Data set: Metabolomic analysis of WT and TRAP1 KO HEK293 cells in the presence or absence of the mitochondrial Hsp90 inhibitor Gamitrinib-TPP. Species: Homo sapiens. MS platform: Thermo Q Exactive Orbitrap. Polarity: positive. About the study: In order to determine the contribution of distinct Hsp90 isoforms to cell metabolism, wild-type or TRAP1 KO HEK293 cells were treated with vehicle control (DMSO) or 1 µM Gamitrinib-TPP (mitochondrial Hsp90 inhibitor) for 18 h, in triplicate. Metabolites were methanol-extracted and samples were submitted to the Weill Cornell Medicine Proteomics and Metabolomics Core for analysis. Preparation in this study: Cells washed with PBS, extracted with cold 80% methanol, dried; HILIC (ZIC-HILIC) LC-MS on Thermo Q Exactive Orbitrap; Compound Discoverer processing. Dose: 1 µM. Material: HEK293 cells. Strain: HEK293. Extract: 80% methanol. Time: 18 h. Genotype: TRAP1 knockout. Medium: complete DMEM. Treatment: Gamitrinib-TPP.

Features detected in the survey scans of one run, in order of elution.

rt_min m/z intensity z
18.41 338.884 2.3e4 -
18.41 250.025 1.5e4 -
18.43 298.903 3.6e4 -
18.43 402.875 2.5e4 -
18.43 532.847 2.0e4 -
18.43 380.894 1.9e4 -
18.45 370.982 3.5e4 -
18.45 414.877 3.2e4 -
18.45 399.891 1.3e4 -
18.45 159.077 1.3e4 -
18.47 400.887 4.3e4 -
18.47 208.075 1.5e4 -
18.50 468.854 2.5e4 -
18.50 239.027 2.3e4 -
18.50 146.118 1.7e4 -
18.52 352.921 1.3e4 -
18.54 368.906 1.7e4 -
18.56 389.977 2.2e4 -
18.56 114.096 1.5e4 -
18.56 297.961 1.3e4 -
18.58 236.113 5.7e4 -
18.58 276.962 2.3e4 -
18.58 78.956 1.8e4 -
18.61 143.107 1.5e4 -
18.63 287.948 2.2e4 -
18.63 558.844 1.7e4 -
18.63 380.851 1.5e4 -
18.65 244.933 2.1e4 -
18.65 115.075 1.6e4 -
18.67 351.937 1.1e5 -
18.67 377.926 2.3e4 -
18.67 334.961 2.0e4 -
18.67 320.928 1.3e4 -
18.69 432.888 5.3e4 -
18.69 311.945 3.0e4 -
18.69 430.899 1.7e4 -
18.69 407.933 1.4e4 -
18.72 240.011 8.0e4 -
18.72 375.938 6.4e4 1
18.72 323.910 2.4e4 -
18.72 335.945 2.2e4 -
18.72 134.071 1.3e4 -
18.74 216.012 3.8e4 -
18.74 107.070 1.6e4 -
18.76 367.911 1.7e4 -
18.76 197.017 1.5e4 -
18.78 275.978 7.8e4 -
18.78 222.001 6.6e4 -
18.78 281.968 2.6e4 -
18.78 262.982 1.6e4 -
18.78 169.086 1.4e4 -
18.78 134.060 1.3e4 -
18.78 89.107 1.3e4 -
18.80 322.910 1.2e5 -
18.80 652.843 2.4e4 -
18.80 114.087 1.5e4 -
18.80 168.138 1.3e4 -
18.80 470.843 1.3e4 -
18.83 144.928 9.3e4 -
18.83 204.045 7.4e4 -
18.83 298.944 5.8e4 -
18.83 142.123 5.2e4 -
18.83 374.903 4.7e4 -
18.83 210.957 2.4e4 -
18.83 247.004 1.9e4 -
18.83 206.028 1.7e4 -
18.83 234.918 1.6e4 -
18.83 80.948 1.5e4 -
18.83 393.948 1.3e4 -
18.85 203.061 1.0e5 -
18.85 146.019 3.5e4 -
18.85 453.881 3.1e4 -
18.85 246.933 3.0e4 -
18.85 346.881 2.8e4 -
18.85 394.932 2.6e4 -
18.85 159.065 2.1e4 -
18.85 185.050 1.6e4 -
18.85 180.045 1.5e4 -
18.85 353.926 1.5e4 -
18.85 240.995 1.4e4 -
18.85 184.920 1.3e4 -
18.87 454.869 7.8e4 1
18.87 198.001 6.6e4 -
18.87 324.908 1.5e4 -
18.89 152.128 2.0e4 -
18.89 299.978 1.9e4 -
18.89 438.841 1.4e4 -
18.89 174.149 1.3e4 -
18.91 104.992 9.7e4 -
18.91 264.011 6.5e4 -
18.91 321.914 3.6e4 -
18.91 245.071 3.2e4 -
18.91 424.858 3.0e4 -
18.91 373.322 2.7e4 -
18.91 164.136 2.6e4 -
18.91 444.894 1.7e4 -
18.91 250.051 1.6e4 -
18.91 396.921 1.3e4 -
18.94 452.881 1.5e5 -
18.94 293.989 7.2e4 -
18.94 162.034 5.5e4 -
18.94 274.994 2.5e4 -
18.94 304.899 2.4e4 -
18.94 121.086 2.1e4 -
18.94 447.925 2.1e4 -
18.94 153.066 1.8e4 -
18.94 412.889 1.5e4 -
18.94 382.877 1.3e4 -
18.94 193.095 1.3e4 -
18.96 346.982 7.7e4 -
18.96 316.955 2.8e4 -
18.96 352.937 1.9e4 -
18.96 187.037 1.7e4 -
18.96 218.937 1.3e4 -
20.79 124.087 1.8e5 -
20.79 140.002 1.7e5 -
20.79 158.013 1.7e5 -
20.79 212.095 1.6e5 -
20.79 84.081 1.3e5 -
20.79 114.073 1.1e5 -
20.79 222.005 9.4e4 -
20.79 199.039 8.2e4 -
20.79 297.083 8.0e4 -
20.79 223.064 7.9e4 -
20.79 183.062 7.7e4 1
20.79 98.071 7.5e4 -
20.79 101.096 6.6e4 -
20.79 171.113 6.2e4 -
20.79 199.001 5.1e4 -
20.79 241.050 4.9e4 -
20.79 225.072 4.4e4 -
20.79 74.097 3.7e4 -
20.79 222.055 3.5e4 -
20.79 247.094 3.3e4 -
20.79 87.081 3.2e4 -
20.79 206.078 2.7e4 -
20.79 218.984 2.0e4 -
20.79 184.181 1.3e4 -
20.81 229.228 1.7e5 -
20.81 158.154 1.2e5 -
20.81 388.342 1.1e5 1
20.81 164.930 1.0e5 -
20.81 114.091 1.0e5 -
20.81 215.158 9.6e4 -
20.81 130.159 5.3e4 -
20.81 391.284 4.4e4 1
20.81 234.077 3.6e4 -
20.81 393.298 3.5e4 -
20.81 329.006 3.3e4 -
20.81 327.008 3.0e4 -
20.81 274.932 2.8e4 -
20.81 149.024 2.5e4 -
20.81 402.321 2.1e4 -
20.81 259.191 2.0e4 -
20.81 163.133 2.0e4 -
20.81 176.962 1.8e4 -
20.97 145.097 3.2e4 -
20.97 199.039 2.0e4 -
20.97 140.002 1.6e4 -
21.02 388.342 1.4e5 1
21.02 130.050 8.7e4 -
21.02 136.062 7.5e4 1
21.02 347.954 5.3e4 1
21.02 158.013 4.6e4 -
21.02 269.976 4.3e4 -
21.02 130.159 3.7e4 -
21.02 128.954 3.2e4 -
21.02 274.932 2.6e4 -
21.02 425.931 2.5e4 -
21.02 352.909 2.3e4 1
21.02 125.071 1.8e4 -
21.02 327.008 1.7e4 -
21.04 124.087 1.1e5 -
21.04 84.081 3.4e4 -
21.09 102.055 6.1e4 1
21.09 104.992 5.6e4 -
21.09 176.962 1.7e4 -
21.11 114.091 1.7e5 1
21.11 142.948 1.0e5 -
21.11 74.096 7.1e4 -
21.11 147.076 5.9e4 -
21.11 98.071 5.7e4 -
21.11 181.028 4.6e4 1
21.11 165.051 4.4e4 -
21.11 104.071 4.2e4 -
21.11 107.967 4.2e4 -
21.11 175.119 4.1e4 -
21.11 85.076 4.0e4 -
21.11 148.060 3.0e4 -
21.11 156.077 2.8e4 -
21.11 163.133 2.8e4 -
21.11 114.066 2.5e4 -
21.11 199.039 2.4e4 -
21.11 158.013 2.2e4 -
21.11 111.092 2.2e4 -
21.11 84.044 2.1e4 -
21.11 147.113 2.0e4 -
21.11 182.081 1.8e4 -
21.11 103.087 1.7e4 -
21.11 76.039 1.7e4 -
21.11 329.005 1.6e4 -
21.11 129.127 1.5e4 -
21.11 183.062 1.5e4 -
21.11 101.096 1.4e4 -
21.11 120.066 1.4e4 -
21.11 118.050 1.3e4 -
21.11 81.045 1.3e4 -
21.27 114.091 1.6e5 -
21.27 102.055 4.8e4 -
21.27 147.076 3.8e4 1
21.27 104.992 3.6e4 -
21.27 199.039 1.9e4 -
21.27 130.159 1.4e4 -
21.27 222.055 1.3e4 -
21.32 142.948 1.6e5 -
21.32 175.119 5.1e4 1
21.32 128.954 3.6e4 -
21.32 164.930 3.6e4 -
21.32 158.013 2.9e4 -
21.32 262.907 2.6e4 -
21.32 347.954 2.2e4 1
21.32 142.035 1.4e4 -
21.32 240.925 1.4e4 -
21.32 318.939 1.3e4 -
21.34 136.062 3.9e4 -
21.36 186.034 1.7e4 -
21.36 327.008 1.5e4 -
21.41 98.096 2.2e5 -
21.41 128.082 1.5e5 -
21.43 192.124 3.3e4 -
21.45 250.191 2.0e5 -
21.45 195.135 1.8e5 -
21.45 179.142 1.4e5 -
21.45 301.058 1.3e5 -
21.45 236.176 1.2e5 -
21.45 113.133 9.8e4 -
21.45 234.196 9.2e4 -
21.45 163.110 7.7e4 -
21.45 140.107 7.2e4 -
21.45 235.204 6.3e4 -
21.45 79.029 6.0e4 -
21.45 214.090 2.6e4 -
21.45 169.080 1.8e4 -
21.47 225.043 2.2e5 -
21.47 142.123 1.8e5 -
21.47 191.142 1.7e5 -
21.47 136.125 1.7e5 -
21.47 201.087 1.6e5 -
21.47 149.094 1.5e5 -
21.47 160.097 1.5e5 -
21.47 204.087 1.5e5 -
21.47 220.082 1.5e5 -
21.47 248.059 1.5e5 -
21.47 154.159 1.2e5 -
21.47 300.061 1.1e5 -
21.47 127.050 1.0e5 -
21.47 198.136 8.4e4 -
21.47 137.060 7.4e4 -
21.47 222.160 6.7e4 -
21.47 149.045 6.0e4 -
21.47 207.055 5.8e4 -
21.47 142.049 5.8e4 -
21.47 158.118 5.7e4 -
21.47 140.077 5.4e4 -
21.47 282.050 5.2e4 -
21.47 200.092 4.5e4 -
21.47 159.065 4.0e4 -
21.47 283.047 3.9e4 -
21.49 126.087 1.6e5 -
21.49 89.060 9.7e4 -
21.49 259.190 9.7e4 -
21.49 135.066 8.7e4 -
21.49 74.046 6.0e4 -
21.49 153.151 5.8e4 -
21.49 144.138 5.7e4 -
21.49 168.138 4.6e4 -
21.49 267.194 4.5e4 -
21.49 157.080 3.9e4 -
21.49 226.060 3.5e4 -
21.49 304.248 1.5e4 -
21.52 124.096 1.5e5 -
21.52 78.046 8.9e4 -
21.52 114.077 8.7e4 -
21.52 124.057 5.8e4 -
21.52 143.143 5.1e4 -
21.54 72.089 1.9e5 -
21.54 123.084 1.2e5 -
21.54 211.132 9.7e4 -
21.54 84.083 5.7e4 -
21.54 170.154 5.1e4 -
21.56 82.048 1.8e5 -
21.56 169.085 1.0e5 -
21.56 136.021 5.6e4 -
21.56 75.044 4.8e4 -
21.58 189.123 2.2e5 -
21.58 141.102 2.1e5 -
21.58 184.108 2.1e5 -
21.58 185.092 2.1e5 -
21.58 219.097 2.0e5 -
21.58 174.076 1.9e5 -
21.58 127.050 1.9e5 -
21.58 158.081 1.8e5 -
21.58 112.076 1.8e5 -
21.58 135.077 1.7e5 -
21.58 126.055 1.7e5 -
21.58 217.082 1.6e5 -
21.58 86.096 1.5e5 -
21.58 190.071 1.5e5 -
21.58 155.118 1.5e5 -
21.58 214.119 1.5e5 -
21.58 206.103 1.4e5 -
21.58 245.113 1.4e5 -
21.58 192.087 1.3e5 -
21.58 156.102 1.2e5 -
21.58 216.134 1.2e5 -
21.58 172.097 1.2e5 -
21.58 229.118 1.2e5 -
21.58 72.044 1.2e5 -
21.58 158.045 1.1e5 -
21.58 170.081 1.0e5 -
21.58 95.085 1.0e5 -
21.58 236.076 9.7e4 -
21.58 228.134 9.3e4 -
21.58 174.113 8.8e4 -
21.58 231.134 8.7e4 -
21.58 154.086 8.6e4 -
21.58 227.103 8.6e4 -
21.58 140.071 8.5e4 -
21.58 215.103 8.1e4 -
21.58 112.039 7.6e4 -
21.58 235.129 7.4e4 -
21.58 123.117 7.4e4 -
21.58 226.118 7.0e4 -
21.58 110.060 7.0e4 -
21.58 156.066 6.9e4 -
21.58 173.080 6.7e4 -
21.58 108.081 6.5e4 -
21.58 210.124 6.1e4 -
21.58 236.113 6.0e4 -
21.58 204.123 6.0e4 -
21.60 97.040 1.6e5 -
21.60 98.068 1.3e5 -
21.60 123.075 1.2e5 -
21.60 111.044 5.3e4 -
21.60 112.125 4.9e4 -
21.60 83.049 4.4e4 -
21.60 93.021 4.2e4 -
21.62 136.062 1.4e5 -
21.62 138.090 7.3e4 -
21.62 172.170 4.9e4 -
21.62 169.133 4.3e4 -
21.64 71.060 1.5e5 -
21.64 142.074 1.1e5 -
21.64 121.064 9.4e4 -
21.64 109.063 9.1e4 -
21.64 172.133 5.2e4 -
21.64 238.166 3.9e4 -
21.64 147.102 3.6e4 -
21.64 99.051 2.4e4 -
21.66 82.065 2.1e5 -
21.66 144.102 1.4e5 -
21.66 109.101 1.3e5 -
21.66 136.051 1.3e5 -
21.66 81.070 1.2e5 -
21.66 92.070 1.2e5 -
21.66 91.073 9.6e4 -
21.66 96.044 6.7e4 -
21.66 155.143 5.7e4 -
21.66 133.086 4.4e4 -
21.68 132.084 2.1e5 -
21.68 141.091 1.9e5 -
21.68 152.045 1.8e5 -
21.68 85.065 1.8e5 -
21.68 171.149 1.4e5 -
21.68 139.112 1.3e5 -
21.68 221.103 1.3e5 -
21.68 219.135 1.3e5 -
21.68 175.098 1.2e5 -
21.68 108.056 1.2e5 -
21.68 144.040 1.2e5 -
21.68 151.112 1.2e5 -
21.68 136.076 1.2e5 -
21.68 150.079 1.1e5 -
21.68 155.107 1.0e5 -
21.68 157.122 9.2e4 -
21.68 113.060 8.9e4 -
21.68 141.128 8.6e4 -
21.68 156.138 8.1e4 -
21.68 180.089 7.8e4 -
21.68 243.135 6.9e4 -
21.68 108.068 6.1e4 -
21.68 262.129 5.8e4 -
21.71 125.094 1.5e5 -
21.71 197.165 1.3e5 -
21.71 148.087 1.1e5 -
21.71 123.067 9.1e4 -
22.34 297.082 1.2e5 1
22.34 223.064 1.1e5 -
22.34 149.082 9.1e4 -
22.34 98.096 7.7e4 -
